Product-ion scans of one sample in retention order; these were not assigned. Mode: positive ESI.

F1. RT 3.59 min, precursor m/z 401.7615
BEGIN PEAKS
116.068 10
166.063 8
223.156 9
229.112 5
229.154 100
230.155 14
233.138 8
234.118 6
240.134 4
251.151 25
342.190 4
364.205 5
364.240 10
376.209 6
END PEAKS

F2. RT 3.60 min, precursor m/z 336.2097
BEGIN PEAKS
86.090 35
120.079 57
126.055 19
132.101 100
164.064 19
167.112 19
171.125 39
171.148 48
199.139 34
212.139 27
233.119 19
261.117 28
294.179 21
314.181 31
END PEAKS

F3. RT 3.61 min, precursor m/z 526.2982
BEGIN PEAKS
116.071 10
171.093 14
215.139 35
227.153 35
229.154 39
244.129 13
250.161 8
263.126 8
312.169 34
313.163 8
395.222 19
413.223 17
524.274 10
526.304 100
END PEAKS

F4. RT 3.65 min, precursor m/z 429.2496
BEGIN PEAKS
116.071 55
132.100 18
147.076 17
167.058 22
183.148 20
209.126 20
215.137 39
227.153 28
229.155 38
230.120 20
296.097 28
298.173 74
324.101 22
429.249 100
END PEAKS

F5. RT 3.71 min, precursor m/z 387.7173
BEGIN PEAKS
116.072 13
171.117 17
171.151 17
186.088 15
203.115 25
215.119 15
216.113 12
229.153 100
243.112 14
245.141 16
257.130 17
274.163 16
302.163 19
386.168 12
END PEAKS

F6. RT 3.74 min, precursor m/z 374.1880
BEGIN PEAKS
112.076 11
116.068 100
174.129 20
229.155 17
231.108 27
231.149 23
233.129 43
259.145 13
261.121 20
263.137 35
274.101 12
279.139 14
303.162 9
372.180 11
END PEAKS

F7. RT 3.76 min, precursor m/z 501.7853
BEGIN PEAKS
86.095 10
102.058 9
116.074 12
120.082 11
183.151 14
185.168 21
213.160 26
217.129 17
229.154 100
243.125 10
261.125 11
286.171 9
364.234 9
383.228 38
END PEAKS

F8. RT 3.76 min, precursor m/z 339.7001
BEGIN PEAKS
116.071 98
174.070 59
185.107 76
212.122 100
244.125 94
294.185 53
296.227 69
297.208 55
305.107 54
313.151 54
316.166 56
325.208 67
326.128 62
334.141 62
END PEAKS

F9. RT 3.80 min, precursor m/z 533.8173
BEGIN PEAKS
129.102 19
159.112 32
166.084 24
186.122 54
187.107 100
223.107 40
268.163 74
281.196 16
286.174 44
299.206 38
370.174 20
399.261 45
412.291 21
533.813 45
END PEAKS

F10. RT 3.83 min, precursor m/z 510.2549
BEGIN PEAKS
116.069 35
120.079 35
169.128 27
201.123 32
215.136 30
229.156 31
231.084 51
244.126 40
245.113 100
302.120 46
326.199 33
417.140 49
455.262 28
490.284 28
END PEAKS

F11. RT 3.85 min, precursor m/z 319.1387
BEGIN PEAKS
101.987 7
136.062 8
146.031 14
178.114 8
184.130 8
188.015 8
206.121 8
231.128 11
233.157 8
272.156 9
273.130 8
277.132 41
317.087 8
319.140 100
END PEAKS

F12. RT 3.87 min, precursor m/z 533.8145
BEGIN PEAKS
116.073 35
227.110 91
228.120 61
229.155 36
230.155 31
245.113 45
255.112 69
256.113 100
257.120 34
283.109 47
284.110 92
285.119 39
382.164 69
531.295 32
END PEAKS

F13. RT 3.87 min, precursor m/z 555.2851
BEGIN PEAKS
116.072 44
120.082 23
215.137 44
223.109 28
229.154 84
236.137 81
237.141 26
245.121 25
264.131 100
326.208 46
360.193 39
552.251 99
553.253 43
553.341 20
END PEAKS

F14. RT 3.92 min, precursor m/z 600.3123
BEGIN PEAKS
116.074 31
183.149 71
195.123 22
229.154 75
245.125 26
247.120 100
263.138 28
275.110 66
326.209 82
342.179 26
372.166 58
485.253 49
486.254 23
600.312 82
END PEAKS

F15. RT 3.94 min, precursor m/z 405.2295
BEGIN PEAKS
105.014 28
116.049 22
147.076 48
170.095 21
209.169 20
212.142 22
217.129 26
239.173 23
243.151 29
244.125 100
283.040 20
342.210 23
352.207 22
370.206 23
END PEAKS

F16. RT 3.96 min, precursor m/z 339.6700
BEGIN PEAKS
116.072 100
117.072 9
163.093 6
183.151 12
212.054 9
240.026 8
240.055 8
257.074 9
258.061 19
259.066 5
259.121 7
283.100 10
325.136 48
326.141 20
END PEAKS

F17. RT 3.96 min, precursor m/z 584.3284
BEGIN PEAKS
116.072 21
213.160 24
227.101 21
229.151 13
241.153 25
245.127 15
263.140 27
342.175 16
343.185 11
344.123 13
344.183 100
345.183 21
360.186 24
455.269 12
END PEAKS

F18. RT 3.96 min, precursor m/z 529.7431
BEGIN PEAKS
116.072 26
184.154 18
215.146 30
227.116 33
229.121 23
229.154 100
230.160 30
255.114 70
270.143 19
283.107 26
292.162 23
326.211 36
369.185 23
507.254 17
END PEAKS

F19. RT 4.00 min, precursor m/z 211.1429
BEGIN PEAKS
98.061 3
155.140 7
170.076 6
182.121 4
183.154 4
192.137 7
211.141 100
END PEAKS

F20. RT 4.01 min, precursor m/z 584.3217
BEGIN PEAKS
183.149 35
211.142 34
229.152 29
231.125 81
259.115 46
326.206 100
327.208 12
356.172 42
360.157 11
360.191 50
469.250 41
470.243 12
470.262 13
584.326 28
END PEAKS

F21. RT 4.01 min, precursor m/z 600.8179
BEGIN PEAKS
116.068 37
227.101 17
229.152 100
230.112 21
230.162 26
245.127 40
254.083 15
286.178 29
302.150 14
312.147 23
338.129 14
342.176 18
383.219 52
411.227 40
END PEAKS

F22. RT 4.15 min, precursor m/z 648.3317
BEGIN PEAKS
155.085 27
183.149 22
229.151 100
244.128 26
254.145 21
261.117 27
263.134 34
295.118 87
323.139 34
341.134 25
489.250 23
505.253 45
551.262 47
552.260 24
END PEAKS

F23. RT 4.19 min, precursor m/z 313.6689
BEGIN PEAKS
86.073 13
116.068 19
117.080 11
161.138 12
184.130 14
200.160 20
206.052 15
238.110 16
273.136 95
277.215 27
282.140 14
284.148 15
295.231 15
301.130 100
END PEAKS

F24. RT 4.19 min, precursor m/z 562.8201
BEGIN PEAKS
116.074 41
118.088 32
183.120 23
199.116 23
199.142 37
217.104 21
217.132 20
226.136 17
227.103 40
229.150 27
245.111 28
342.187 20
344.179 100
472.299 18
END PEAKS

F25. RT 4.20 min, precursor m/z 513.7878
BEGIN PEAKS
116.070 54
171.153 32
199.141 70
229.156 100
243.090 30
245.110 69
251.128 26
255.118 34
261.137 32
268.060 26
313.136 25
342.166 38
427.265 25
509.335 63
END PEAKS

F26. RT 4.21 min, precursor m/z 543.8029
BEGIN PEAKS
116.070 100
117.076 4
183.132 5
229.155 23
230.155 4
233.139 16
255.113 8
261.137 10
283.110 4
326.204 5
337.162 7
358.180 5
421.167 4
505.254 5
END PEAKS

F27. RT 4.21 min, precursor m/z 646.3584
BEGIN PEAKS
116.070 17
195.117 13
205.139 11
211.150 12
229.150 27
244.124 12
259.187 13
263.136 46
295.120 14
338.140 11
348.164 13
360.190 100
361.196 43
646.353 32
END PEAKS

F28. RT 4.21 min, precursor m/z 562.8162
BEGIN PEAKS
116.068 31
118.089 22
195.117 23
199.143 78
227.099 18
228.107 21
229.152 91
230.111 49
247.125 26
342.184 23
344.182 100
427.258 24
455.244 27
560.205 19
END PEAKS

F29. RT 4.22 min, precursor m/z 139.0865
BEGIN PEAKS
92.055 10
109.075 16
110.083 8
121.072 26
122.118 4
139.084 100
END PEAKS

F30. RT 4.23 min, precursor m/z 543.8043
BEGIN PEAKS
116.070 100
117.077 24
181.064 14
215.147 14
229.143 27
233.139 47
235.143 13
245.119 13
261.138 24
326.202 34
330.195 17
337.167 17
348.177 14
542.262 13
END PEAKS

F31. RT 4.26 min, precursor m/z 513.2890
BEGIN PEAKS
110.072 38
116.070 55
171.134 31
185.128 27
199.140 31
245.109 100
246.118 32
261.082 27
300.082 32
310.199 32
342.150 31
342.193 32
348.140 25
455.263 32
END PEAKS

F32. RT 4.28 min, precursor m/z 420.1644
BEGIN PEAKS
175.066 43
180.146 27
229.114 26
230.117 36
231.106 56
231.128 54
232.064 28
243.026 34
274.231 31
275.111 33
303.106 86
374.156 53
377.195 30
420.167 100
END PEAKS

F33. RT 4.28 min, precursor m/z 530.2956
BEGIN PEAKS
110.069 15
162.089 20
197.131 21
229.154 100
230.157 21
244.125 17
255.113 32
263.096 14
291.137 15
302.144 15
347.675 15
399.199 14
528.142 16
530.293 77
END PEAKS

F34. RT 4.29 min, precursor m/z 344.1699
BEGIN PEAKS
101.073 23
116.070 55
117.076 19
123.073 23
195.111 20
217.087 20
220.093 21
223.153 27
230.098 19
231.101 20
243.128 72
245.120 22
253.142 20
344.168 100
END PEAKS

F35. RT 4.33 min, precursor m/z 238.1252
BEGIN PEAKS
120.048 12
123.038 9
149.046 5
163.077 22
164.052 7
194.042 8
197.128 13
201.160 6
219.148 6
235.890 2
238.126 100
END PEAKS

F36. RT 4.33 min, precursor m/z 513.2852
BEGIN PEAKS
172.150 21
199.146 42
217.128 18
229.151 29
244.120 28
245.112 100
255.112 18
261.106 22
293.222 20
370.663 19
373.177 28
414.708 25
457.284 21
473.257 21
END PEAKS

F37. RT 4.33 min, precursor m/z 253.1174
BEGIN PEAKS
130.071 21
140.891 6
163.073 13
189.103 12
207.067 18
207.108 100
208.119 29
209.118 8
213.015 25
END PEAKS

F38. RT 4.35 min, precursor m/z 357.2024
BEGIN PEAKS
86.099 10
132.096 14
138.091 13
175.148 16
190.166 13
191.058 13
199.024 11
229.155 100
247.116 64
249.160 14
275.112 42
276.114 12
304.139 14
310.125 13
END PEAKS

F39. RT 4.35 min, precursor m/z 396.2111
BEGIN PEAKS
132.098 12
166.087 16
229.082 14
229.157 75
230.155 28
231.121 18
236.089 14
240.051 22
258.058 52
316.130 14
325.143 100
326.146 25
353.129 35
355.141 14
END PEAKS

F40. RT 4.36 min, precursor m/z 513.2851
BEGIN PEAKS
141.093 15
166.085 15
180.103 17
199.142 51
227.103 17
227.133 16
229.156 68
245.110 100
283.120 16
285.120 31
414.216 20
444.265 16
456.267 23
472.269 19
END PEAKS

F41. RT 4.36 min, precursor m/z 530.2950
BEGIN PEAKS
140.105 4
183.065 5
183.149 15
188.046 11
200.070 9
201.078 8
229.154 100
230.159 14
244.129 10
271.151 4
273.127 6
299.130 7
300.136 5
530.288 16
END PEAKS

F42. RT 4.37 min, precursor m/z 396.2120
BEGIN PEAKS
116.074 12
183.148 17
189.073 10
214.005 12
229.155 100
242.138 10
244.130 10
258.046 17
258.068 20
325.137 35
353.132 15
354.138 15
355.096 13
394.172 10
END PEAKS

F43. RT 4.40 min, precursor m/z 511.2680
BEGIN PEAKS
102.055 27
120.055 20
171.145 29
199.123 18
199.143 21
201.128 17
209.128 21
229.144 24
245.117 100
246.117 18
273.135 30
326.213 19
398.175 31
489.760 16
END PEAKS

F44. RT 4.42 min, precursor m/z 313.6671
BEGIN PEAKS
86.094 8
116.070 86
136.114 7
172.008 8
175.062 7
188.042 14
205.065 14
206.052 14
211.148 8
231.127 24
273.134 100
274.144 16
301.131 52
302.130 13
END PEAKS

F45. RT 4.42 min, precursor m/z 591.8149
BEGIN PEAKS
116.069 32
175.102 8
181.093 9
209.128 8
217.128 9
229.132 15
229.154 19
245.111 100
246.110 12
326.207 8
348.199 8
455.259 9
499.198 11
555.323 9
END PEAKS

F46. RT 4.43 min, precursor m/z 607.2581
BEGIN PEAKS
201.125 20
217.118 22
227.098 24
229.155 22
245.093 18
247.062 16
261.120 21
301.109 19
347.099 25
410.208 18
460.188 22
461.181 30
589.246 17
607.253 100
END PEAKS

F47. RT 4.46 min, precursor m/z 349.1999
BEGIN PEAKS
113.098 20
132.097 28
166.085 22
183.132 21
184.149 18
211.131 24
229.118 45
229.154 100
230.153 91
231.124 41
232.124 21
244.169 17
259.117 87
300.168 20
END PEAKS

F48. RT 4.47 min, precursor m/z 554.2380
BEGIN PEAKS
167.062 9
195.050 8
195.107 8
213.070 15
229.159 9
230.109 9
245.121 9
264.114 70
265.116 22
292.104 100
293.109 13
294.118 9
326.217 14
360.192 14
END PEAKS

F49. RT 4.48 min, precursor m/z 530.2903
BEGIN PEAKS
97.074 20
116.074 22
133.062 33
136.082 21
154.081 19
229.154 100
230.148 39
299.133 26
329.137 21
365.102 20
387.210 23
389.123 19
494.298 27
530.294 84
END PEAKS

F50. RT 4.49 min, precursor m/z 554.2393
BEGIN PEAKS
169.136 14
200.119 9
226.087 8
229.153 23
230.111 13
245.115 11
264.114 39
280.138 11
292.071 13
292.109 100
293.114 15
308.139 17
326.212 15
360.187 12
END PEAKS

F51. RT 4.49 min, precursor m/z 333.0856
BEGIN PEAKS
110.051 18
116.063 19
183.062 18
188.035 18
204.938 17
229.114 21
259.080 27
280.153 15
287.094 16
306.094 18
310.014 17
331.110 14
331.284 26
333.083 100
END PEAKS

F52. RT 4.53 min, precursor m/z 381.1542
BEGIN PEAKS
105.007 3
105.034 9
213.161 3
229.145 4
230.148 3
231.080 3
231.119 14
251.136 5
273.134 4
301.128 6
326.099 3
357.107 3
370.685 4
381.154 100
END PEAKS

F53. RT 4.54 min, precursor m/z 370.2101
BEGIN PEAKS
160.051 5
178.037 4
178.060 8
183.143 5
206.057 10
211.145 7
229.153 100
230.151 6
231.169 5
273.133 56
274.135 10
301.128 53
302.132 4
303.133 4
END PEAKS

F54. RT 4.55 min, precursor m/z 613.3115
BEGIN PEAKS
120.081 34
204.135 26
226.122 25
263.104 35
283.142 19
301.152 22
307.115 100
318.175 26
376.190 19
392.202 22
420.194 88
421.191 19
431.256 21
461.285 16
END PEAKS

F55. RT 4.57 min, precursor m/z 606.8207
BEGIN PEAKS
136.076 21
183.145 20
213.087 15
225.146 10
229.139 11
230.113 100
231.120 11
245.101 12
301.092 11
337.221 15
365.225 22
375.195 10
594.323 19
605.301 10
END PEAKS

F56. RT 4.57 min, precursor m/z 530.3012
BEGIN PEAKS
116.069 19
120.080 14
126.061 13
173.126 19
187.072 17
204.103 12
212.145 11
229.154 100
246.130 13
303.182 11
399.206 14
422.158 12
508.102 13
512.309 11
END PEAKS

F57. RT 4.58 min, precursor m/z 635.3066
BEGIN PEAKS
116.068 26
118.086 12
155.060 8
229.152 13
233.126 9
240.124 8
357.181 100
358.185 24
376.179 12
487.243 8
492.261 9
493.294 9
520.237 92
635.301 43
END PEAKS

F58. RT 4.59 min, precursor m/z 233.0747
BEGIN PEAKS
99.652 32
217.106 100
END PEAKS

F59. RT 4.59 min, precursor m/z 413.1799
BEGIN PEAKS
86.094 17
207.101 15
215.014 15
215.142 17
219.090 15
249.061 17
280.044 19
280.101 15
280.142 41
281.162 18
308.138 100
309.139 24
318.073 18
413.182 16
END PEAKS

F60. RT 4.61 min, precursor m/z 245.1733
BEGIN PEAKS
86.100 58
119.083 54
120.083 44
123.093 54
133.096 36
189.075 34
198.182 56
219.076 56
239.097 28
245.175 100
END PEAKS

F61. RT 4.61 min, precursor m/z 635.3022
BEGIN PEAKS
116.069 29
167.085 27
266.032 28
295.196 26
353.102 27
357.185 84
376.191 27
377.187 31
405.204 27
457.217 25
518.235 26
520.163 42
520.251 100
537.283 31
END PEAKS

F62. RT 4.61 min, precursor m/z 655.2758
BEGIN PEAKS
209.082 16
229.152 20
243.900 15
244.131 61
245.114 22
346.132 19
424.177 24
427.249 19
596.266 27
615.882 16
652.293 18
652.402 33
653.397 16
655.272 100
END PEAKS

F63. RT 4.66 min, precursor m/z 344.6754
BEGIN PEAKS
116.035 16
116.066 20
162.062 14
178.134 18
184.134 17
222.061 44
223.065 16
240.071 60
240.248 16
241.082 27
268.081 23
299.113 14
335.147 100
336.153 45
END PEAKS

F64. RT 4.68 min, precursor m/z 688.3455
BEGIN PEAKS
130.056 18
211.145 26
240.079 27
244.123 18
326.203 59
327.214 39
335.148 100
356.217 14
363.139 36
460.208 24
498.106 15
573.282 60
574.286 25
688.352 19
END PEAKS

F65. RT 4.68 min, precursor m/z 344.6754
BEGIN PEAKS
112.079 22
116.071 100
132.098 19
175.112 16
176.113 27
183.144 17
184.129 17
213.088 17
234.149 35
240.078 30
243.133 36
262.055 19
325.237 28
335.146 46
END PEAKS

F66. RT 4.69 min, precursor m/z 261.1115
BEGIN PEAKS
97.091 16
116.074 29
119.051 23
155.070 19
156.978 16
181.009 15
219.103 9
233.070 18
261.109 100
END PEAKS

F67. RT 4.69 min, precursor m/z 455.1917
BEGIN PEAKS
116.066 16
167.064 14
196.064 14
229.155 14
235.144 14
238.096 14
245.095 25
280.142 100
281.140 53
285.146 20
308.138 65
355.274 15
371.198 18
455.193 16
END PEAKS

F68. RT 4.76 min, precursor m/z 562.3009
BEGIN PEAKS
167.123 44
189.082 49
199.140 67
225.112 42
245.121 100
266.192 43
295.164 48
314.200 43
326.171 58
335.159 42
344.188 96
399.261 45
536.218 42
555.344 43
END PEAKS

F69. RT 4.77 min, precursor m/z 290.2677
BEGIN PEAKS
82.025 30
116.045 32
116.072 57
118.083 25
122.084 21
132.078 19
151.082 27
223.159 20
228.205 26
242.155 27
242.227 21
244.256 17
251.146 20
290.268 100
END PEAKS

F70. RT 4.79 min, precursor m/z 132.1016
BEGIN PEAKS
86.097 39
132.102 100
END PEAKS

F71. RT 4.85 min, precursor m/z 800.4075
BEGIN PEAKS
116.030 19
141.015 17
159.092 23
233.166 22
294.148 100
391.279 19
420.198 32
423.351 23
460.185 18
466.238 17
480.284 17
601.133 20
718.373 19
755.997 18
END PEAKS

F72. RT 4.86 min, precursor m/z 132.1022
BEGIN PEAKS
86.083 38
86.099 100
86.145 9
86.250 11
END PEAKS

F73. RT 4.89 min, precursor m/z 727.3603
BEGIN PEAKS
116.066 14
183.149 31
211.143 28
261.081 55
279.092 13
307.074 24
326.211 100
327.212 14
374.159 65
375.160 34
402.155 49
499.197 13
612.281 21
727.351 25
END PEAKS

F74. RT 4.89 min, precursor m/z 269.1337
BEGIN PEAKS
155.077 68
163.106 86
207.034 100
233.118 98
250.049 97
266.980 45
END PEAKS

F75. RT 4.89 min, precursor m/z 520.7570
BEGIN PEAKS
86.097 40
88.036 10
120.080 58
121.082 10
133.061 100
246.145 11
263.100 18
291.093 10
307.112 52
376.183 14
376.201 14
392.209 10
421.195 12
489.275 15
END PEAKS

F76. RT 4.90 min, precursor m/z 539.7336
BEGIN PEAKS
215.142 53
229.085 28
233.111 27
247.912 29
267.095 31
319.079 39
325.134 60
327.154 30
362.078 38
416.158 28
475.101 29
531.218 30
531.716 42
539.731 100
END PEAKS

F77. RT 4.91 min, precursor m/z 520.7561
BEGIN PEAKS
87.100 12
120.082 49
133.060 100
246.146 18
261.156 14
263.108 21
263.162 12
279.116 16
307.084 16
307.109 41
376.189 35
392.205 22
420.198 33
461.265 22
END PEAKS

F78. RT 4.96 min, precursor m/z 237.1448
BEGIN PEAKS
161.037 7
193.126 10
237.144 100
END PEAKS

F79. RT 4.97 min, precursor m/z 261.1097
BEGIN PEAKS
87.087 99
107.943 30
164.932 50
170.070 50
181.099 55
219.111 100
237.121 54
242.140 97
244.889 55
253.112 61
259.203 51
END PEAKS

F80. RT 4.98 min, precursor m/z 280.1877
BEGIN PEAKS
113.056 9
123.082 12
169.990 6
193.151 5
227.137 5
235.135 8
238.122 4
280.188 100
END PEAKS

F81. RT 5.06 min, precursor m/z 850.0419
BEGIN PEAKS
133.073 13
229.165 11
318.084 13
431.929 17
439.992 12
501.005 12
567.007 13
584.991 11
675.995 16
767.364 11
808.004 100
809.006 24
833.344 11
850.051 66
END PEAKS

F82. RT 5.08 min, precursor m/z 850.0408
BEGIN PEAKS
227.930 27
256.962 25
262.108 14
316.091 26
341.194 19
386.967 14
428.244 15
543.976 14
675.980 27
807.916 20
807.996 100
808.934 17
809.001 34
850.050 24
END PEAKS

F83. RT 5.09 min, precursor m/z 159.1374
BEGIN PEAKS
89.056 10
110.986 8
125.002 9
134.020 9
139.108 9
159.135 100
END PEAKS

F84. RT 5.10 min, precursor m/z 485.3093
BEGIN PEAKS
140.063 11
173.131 10
183.148 11
199.053 10
277.113 12
283.149 13
324.120 10
337.161 10
343.162 9
352.132 9
441.118 14
466.251 11
483.151 9
485.310 100
END PEAKS

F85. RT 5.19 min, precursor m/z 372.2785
BEGIN PEAKS
113.067 14
116.957 16
159.078 100
201.997 16
241.992 20
272.116 17
273.142 28
294.094 21
317.248 21
323.056 15
354.187 22
355.255 55
369.087 12
370.196 15
END PEAKS

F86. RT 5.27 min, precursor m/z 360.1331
BEGIN PEAKS
120.998 25
184.029 44
185.066 42
186.075 39
235.170 30
263.999 28
273.145 24
277.030 31
314.120 100
319.230 36
341.072 29
358.088 44
358.298 34
358.358 23
END PEAKS

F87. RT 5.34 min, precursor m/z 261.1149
BEGIN PEAKS
219.104 34
261.114 100
END PEAKS

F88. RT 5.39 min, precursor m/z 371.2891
BEGIN PEAKS
112.070 70
129.104 21
175.072 22
175.105 100
193.048 24
211.040 20
251.155 19
253.014 18
271.178 31
291.936 21
310.890 22
353.274 40
354.286 20
369.297 21
END PEAKS

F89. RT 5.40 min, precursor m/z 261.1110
BEGIN PEAKS
86.089 100
176.064 44
200.878 63
219.111 59
259.149 86
END PEAKS

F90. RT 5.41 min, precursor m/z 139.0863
BEGIN PEAKS
121.077 8
139.086 100
END PEAKS

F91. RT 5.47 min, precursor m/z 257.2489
BEGIN PEAKS
164.928 48
172.023 81
193.002 87
197.121 81
197.154 94
213.146 76
225.180 63
252.055 24
257.248 100
END PEAKS

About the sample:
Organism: Staphylococcus epidermidis
Instrument: maXis
Extract: methanol
Material: bacterial culture supernatant extract
Medium: Tryptic Soy Broth
Setting: healthy human skin isolate
Data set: Staphylococcus healthy skin isolates
